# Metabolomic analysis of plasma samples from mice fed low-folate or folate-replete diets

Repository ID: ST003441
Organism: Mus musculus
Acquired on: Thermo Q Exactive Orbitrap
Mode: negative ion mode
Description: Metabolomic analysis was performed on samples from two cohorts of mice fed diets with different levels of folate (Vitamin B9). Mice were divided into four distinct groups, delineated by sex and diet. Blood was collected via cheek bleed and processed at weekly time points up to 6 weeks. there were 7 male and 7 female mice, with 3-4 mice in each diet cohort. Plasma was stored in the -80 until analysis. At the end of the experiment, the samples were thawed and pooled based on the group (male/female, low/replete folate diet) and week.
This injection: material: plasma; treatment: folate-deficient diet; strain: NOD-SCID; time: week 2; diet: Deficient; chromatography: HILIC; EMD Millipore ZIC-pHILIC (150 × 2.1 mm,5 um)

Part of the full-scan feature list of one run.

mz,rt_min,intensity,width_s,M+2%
252.974,11.03,1.0e5,11,-
237.981,11.03,9.9e4,9,-
308.993,11.03,9.9e4,8,-
386.970,11.03,9.4e4,8,-
401.071,11.03,5.0e4,7,-
321.064,11.03,4.9e4,12,-
72.993,11.05,8.1e4,12,-
428.018,11.05,4.2e4,38,-
540.802,11.05,4.2e4,21,-
316.955,11.07,2.4e5,15,-
272.948,11.07,1.2e5,12,-
133.021,11.07,7.9e4,11,-
315.959,11.07,6.7e4,11,-
496.796,11.07,4.8e4,26,-
556.789,11.07,4.7e4,19,-
554.826,11.07,4.6e4,21,-
434.853,11.07,4.1e4,22,-
356.863,11.09,2.1e5,35,-
289.034,11.09,8.6e4,11,-
456.847,11.09,7.3e4,36,-
294.907,11.09,5.6e4,28,-
358.888,11.11,1.2e5,40,-
235.992,11.11,1.1e5,23,-
392.944,11.11,9.6e4,15,-
133.054,11.11,6.2e4,16,-
216.917,11.11,5.2e4,35,-
132.973,11.11,4.7e4,16,-
314.966,11.13,3.8e5,16,-
313.970,11.13,1.1e5,15,-
196.867,11.13,9.6e4,193,-
280.910,11.13,7.8e4,34,-
318.878,11.13,5.2e4,36,-
236.989,11.15,4.5e5,22,-
424.050,11.15,1.7e5,18,-
194.869,11.15,9.3e4,192,-
396.855,11.15,8.6e4,22,-
416.830,11.15,4.0e4,39,-
200.987,11.15,3.8e4,8,-
96.973,11.15,3.7e4,7,-
374.848,11.17,1.6e5,15,-
258.992,11.17,9.7e4,14,-
340.877,11.17,4.9e4,31,-
105.020,11.19,1.9e5,45,-
380.870,11.19,4.8e4,31,-
96.967,11.19,3.5e4,11,-
392.858,11.21,9.2e4,14,-
175.947,11.21,8.8e4,35,-
335.158,11.21,7.3e4,12,-
200.944,11.21,6.7e4,57,-
298.878,11.21,5.4e4,41,-
293.136,11.21,4.9e4,14,-
348.913,11.21,4.8e4,37,-
94.978,11.21,3.7e4,76,-
330.903,11.23,2.5e5,37,-
307.152,11.23,2.2e5,12,-
390.870,11.23,1.7e5,11,-
294.881,11.23,1.6e5,28,-
421.067,11.23,1.5e5,14,-
276.896,11.23,1.4e5,33,-
118.952,11.23,1.2e5,70,-
338.888,11.23,1.2e5,44,-
372.859,11.23,1.1e5,16,-
253.924,11.23,8.6e4,29,-
316.878,11.23,6.8e4,19,-
187.109,11.23,6.6e4,9,-
176.943,11.23,6.3e4,54,-
156.937,11.23,5.2e4,39,-
434.815,11.23,4.9e4,9,-
235.914,11.25,1.1e5,29,-
408.880,11.25,9.3e4,29,-
220.900,11.25,8.2e4,36,-
254.921,11.25,6.8e4,24,-
405.130,11.25,5.6e4,11,-
356.899,11.25,5.3e4,42,-
358.870,11.25,4.4e4,19,-
203.068,11.25,3.6e4,8,-
329.125,11.25,3.6e4,72,-
261.008,11.27,9.5e4,17,-
236.911,11.27,6.3e4,34,-
136.962,11.27,5.2e4,74,-
278.921,11.27,4.4e4,37,-
439.098,11.29,1.3e5,9,-
260.911,11.31,9.9e4,57,-
232.131,11.31,7.6e4,15,-
238.911,11.31,5.4e4,33,-
217.036,11.31,5.4e4,11,-
182.013,11.31,4.7e4,11,-
382.076,11.31,4.1e4,9,-
261.026,11.31,3.7e4,12,-
203.104,11.32,1.6e5,9,-
289.116,11.32,9.9e4,8,-
390.955,11.32,6.5e4,12,-
346.949,11.32,4.6e4,9,-
326.975,11.32,3.6e4,9,-
388.967,11.34,2.8e5,14,-
75.009,11.34,1.5e5,33,-
466.944,11.34,1.2e5,14,-
328.938,11.34,1.2e5,12,-
387.970,11.34,8.1e4,13,-
423.024,11.34,4.4e4,8,-
152.928,11.34,4.3e4,55,-
316.982,11.34,4.1e4,20,-
152.987,11.36,2.2e5,11,-
310.989,11.36,1.4e5,17,-
135.025,11.36,5.6e4,11,-
331.902,11.36,4.7e4,32,-
157.012,11.36,4.6e4,12,-
182.997,11.38,9.3e4,13,-
228.997,11.38,8.8e4,14,-
239.004,11.38,8.3e4,15,-
137.034,11.38,7.6e4,14,-
136.950,11.38,6.1e4,78,-
229.047,11.38,5.9e4,22,-
135.036,11.38,4.5e4,14,-
158.945,11.40,8.1e4,69,-
356.100,11.40,8.1e4,11,-
317.100,11.40,7.0e4,9,-
260.893,11.40,5.9e4,53,-
444.083,11.40,4.7e4,11,-
348.957,11.40,4.1e4,13,-
309.993,11.40,4.0e4,18,-
189.052,11.42,1.1e5,12,-
201.136,11.42,9.2e4,18,-
403.148,11.42,8.6e4,11,-
176.021,11.42,6.0e4,9,-
104.036,11.42,5.3e4,13,-
289.105,11.42,4.9e4,11,-
858.529,11.42,4.0e4,58,-
225.008,11.44,9.4e4,12,-
338.074,11.44,3.9e4,11,-
313.891,11.46,1.0e5,28,-
241.981,11.46,7.2e4,8,-
120.997,11.46,3.7e4,9,-
262.964,11.48,1.5e5,12,-
271.991,11.48,5.6e4,13,-
176.944,11.48,4.4e4,15,-
98.398,11.50,4.8e4,8,-
862.561,11.50,4.6e4,31,-
214.940,11.50,4.6e4,67,-
143.108,11.52,3.2e5,38,-
241.060,11.52,4.6e4,19,-
485.996,11.52,3.5e4,8,-
523.059,11.54,1.4e5,12,-
304.062,11.54,8.9e4,11,-
337.001,11.54,5.2e4,9,-
883.540,11.54,3.7e4,56,-
213.008,11.54,3.6e4,18,-
447.064,11.56,3.4e5,12,10
432.093,11.56,1.7e5,12,-
132.031,11.56,1.1e5,9,-
469.046,11.56,9.4e4,12,-
545.042,11.56,8.7e4,12,-
450.068,11.56,5.4e4,11,-
314.889,11.56,5.4e4,31,-
429.089,11.58,3.0e5,12,12
246.063,11.58,1.1e5,11,-
194.906,11.58,9.1e4,70,-
857.526,11.58,8.0e4,53,-
175.037,11.58,7.9e4,11,-
203.057,11.58,5.9e4,15,-
430.080,11.58,4.9e4,11,-
567.025,11.58,4.6e4,13,-
244.953,11.58,4.0e4,19,-
909.556,11.58,3.5e4,56,-
303.084,11.60,3.0e5,12,-
226.943,11.60,2.5e5,12,-
285.074,11.60,1.5e5,9,-
554.139,11.60,9.9e4,12,-
366.938,11.60,8.3e4,11,-
340.941,11.60,7.9e4,20,-
90.019,11.62,2.1e5,21,-
288.960,11.62,8.2e4,11,-
158.083,11.62,5.6e4,12,-
206.968,11.62,5.3e4,13,-
215.057,11.62,4.2e4,78,-
306.077,11.64,9.9e4,34,-
242.115,11.64,4.6e4,11,-
372.068,11.64,4.1e4,8,-
213.986,11.66,9.3e4,12,-
367.029,11.66,5.3e4,11,-
302.148,11.68,4.4e5,12,-
390.042,11.68,7.7e4,9,-
125.025,11.68,7.6e4,33,-
98.398,11.68,5.2e4,33,-
849.612,11.68,5.1e4,118,-
861.558,11.70,9.1e4,60,-
372.119,11.70,5.6e4,9,-
859.540,11.70,4.4e4,43,-
324.130,11.70,3.9e4,13,-
116.929,11.70,3.9e4,72,-
209.031,11.72,1.2e5,13,-
296.124,11.72,1.0e5,11,-
286.014,11.72,5.3e4,71,-
394.101,11.72,4.4e4,11,-
256.131,11.72,4.3e4,11,-
243.063,11.72,3.6e4,11,-
351.058,11.74,2.4e5,12,-
286.913,11.74,5.2e4,53,-
210.932,11.76,5.2e4,57,-
118.999,11.78,1.1e5,11,-
